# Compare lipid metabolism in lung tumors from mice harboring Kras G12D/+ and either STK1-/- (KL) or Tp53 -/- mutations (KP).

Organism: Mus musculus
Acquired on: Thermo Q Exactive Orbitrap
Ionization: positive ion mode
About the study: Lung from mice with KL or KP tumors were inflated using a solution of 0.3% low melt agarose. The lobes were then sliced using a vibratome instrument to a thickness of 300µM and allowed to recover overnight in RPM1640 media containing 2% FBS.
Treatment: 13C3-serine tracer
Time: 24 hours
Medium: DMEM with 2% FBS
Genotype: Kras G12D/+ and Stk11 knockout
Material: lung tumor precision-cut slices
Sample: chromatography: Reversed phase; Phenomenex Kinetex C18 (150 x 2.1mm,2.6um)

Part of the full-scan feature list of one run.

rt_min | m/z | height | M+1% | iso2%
17.55 | 932.770 | 2.1e6 | 63 | 24
17.56 | 1006.879 | 1.7e6 | - | -
17.56 | 936.875 | 1.5e6 | - | -
17.56 | 977.826 | 8.7e5 | - | -
17.57 | 932.863 | 5.2e6 | - | -
17.57 | 520.509 | 6.0e5 | - | -
17.57 | 856.775 | 4.1e6 | 58 | -
17.57 | 858.755 | 3.5e6 | 54 | 19
17.57 | 800.712 | 1.4e6 | - | -
17.57 | 935.746 | 1.3e6 | - | -
17.57 | 973.789 | 8.2e5 | - | -
17.57 | 914.853 | 7.9e5 | - | -
17.57 | 980.775 | 7.3e5 | 51 | -
17.57 | 944.741 | 6.7e5 | - | -
17.58 | 882.754 | 6.3e6 | 61 | -
17.58 | 952.823 | 2.3e6 | 28 | -
17.58 | 903.810 | 1.9e6 | - | -
17.58 | 675.678 | 1.3e6 | - | -
17.58 | 840.766 | 8.2e5 | 64 | -
17.58 | 892.798 | 7.1e5 | - | -
17.59 | 866.782 | 7.6e5 | - | -
17.61 | 951.818 | 6.2e6 | - | -
17.61 | 932.797 | 3.1e6 | 26 | -
17.61 | 886.822 | 2.3e6 | - | -
17.61 | 623.503 | 1.2e6 | 56 | -
17.62 | 972.787 | 2.4e6 | - | -
17.62 | 775.716 | 1.8e6 | 33 | -
17.62 | 1010.891 | 1.0e6 | - | -
17.63 | 884.760 | 1.3e6 | - | -
17.63 | 1001.836 | 1.0e6 | - | -
17.64 | 998.779 | 7.7e5 | 79 | -
17.64 | 774.712 | 3.0e6 | - | -
17.64 | 887.826 | 1.5e6 | - | -
17.65 | 900.713 | 6.1e6 | 30 | -
17.65 | 991.706 | 6.8e5 | - | -
17.66 | 1202.335 | 5.8e6 | - | -
17.66 | 885.731 | 1.2e6 | - | -
17.66 | 1319.236 | 1.0e6 | - | -
17.66 | 936.748 | 8.5e5 | - | -
17.66 | 916.794 | 8.4e5 | - | -
17.67 | 1203.335 | 7.0e6 | 94 | 68
17.68 | 850.748 | 7.4e5 | 55 | -
17.69 | 848.751 | 6.0e5 | - | -
17.70 | 825.694 | 5.2e6 | 56 | 17
17.70 | 1010.793 | 1.2e6 | 65 | -
17.70 | 1320.238 | 9.5e5 | 57 | 25
17.71 | 673.589 | 7.1e6 | 51 | 13
17.71 | 664.603 | 2.2e6 | - | -
17.71 | 680.633 | 5.8e5 | - | -
17.71 | 915.684 | 2.3e6 | 67 | -
17.71 | 841.668 | 1.1e6 | 52 | -
17.72 | 850.697 | 5.6e6 | 34 | -
17.72 | 905.757 | 2.9e6 | - | -
17.72 | 989.699 | 2.5e6 | 68 | -
17.72 | 1324.190 | 7.1e5 | - | -
17.73 | 865.668 | 2.2e6 | 55 | 19
17.73 | 665.606 | 1.1e6 | - | -
17.73 | 937.780 | 7.1e5 | - | -
17.73 | 886.734 | 7.0e5 | - | -
17.76 | 1325.194 | 7.7e5 | 51 | -
17.77 | 936.776 | 1.0e6 | - | -
17.77 | 886.761 | 8.7e5 | 64 | -
17.78 | 689.564 | 1.1e6 | 57 | -
17.86 | 732.555 | 6.2e6 | 43 | -
17.86 | 703.576 | 1.9e6 | 43 | 8
17.86 | 728.521 | 1.0e6 | 39 | -
17.86 | 756.554 | 9.1e5 | 44 | -
17.86 | 780.554 | 8.4e5 | 46 | -
17.86 | 730.539 | 7.4e5 | 42 | -
17.86 | 754.537 | 6.7e5 | 45 | -
17.87 | 760.586 | 3.9e6 | 47 | 17
17.87 | 813.685 | 3.4e6 | 52 | -
17.87 | 815.701 | 3.0e6 | 52 | 19
17.87 | 759.574 | 1.1e6 | - | -
17.87 | 786.602 | 1.1e6 | 40 | -
17.87 | 806.571 | 1.0e6 | - | -
17.87 | 811.670 | 9.7e5 | 53 | -
17.87 | 718.575 | 8.9e5 | 40 | -
17.87 | 783.574 | 7.8e5 | 18 | -
17.87 | 810.602 | 7.4e5 | 50 | 11
17.90 | 524.372 | 6.2e5 | 22 | -
17.98 | 812.546 | 2.0e6 | 50 | 10
17.98 | 815.556 | 7.4e5 | 40 | 11
18.00 | 790.561 | 1.5e6 | 51 | 13
18.00 | 836.546 | 9.1e5 | - | -
18.00 | 839.556 | 8.1e5 | 36 | -
18.00 | 788.546 | 6.9e5 | 50 | -
18.00 | 784.515 | 6.1e5 | 49 | 11
18.02 | 811.525 | 5.9e5 | - | -
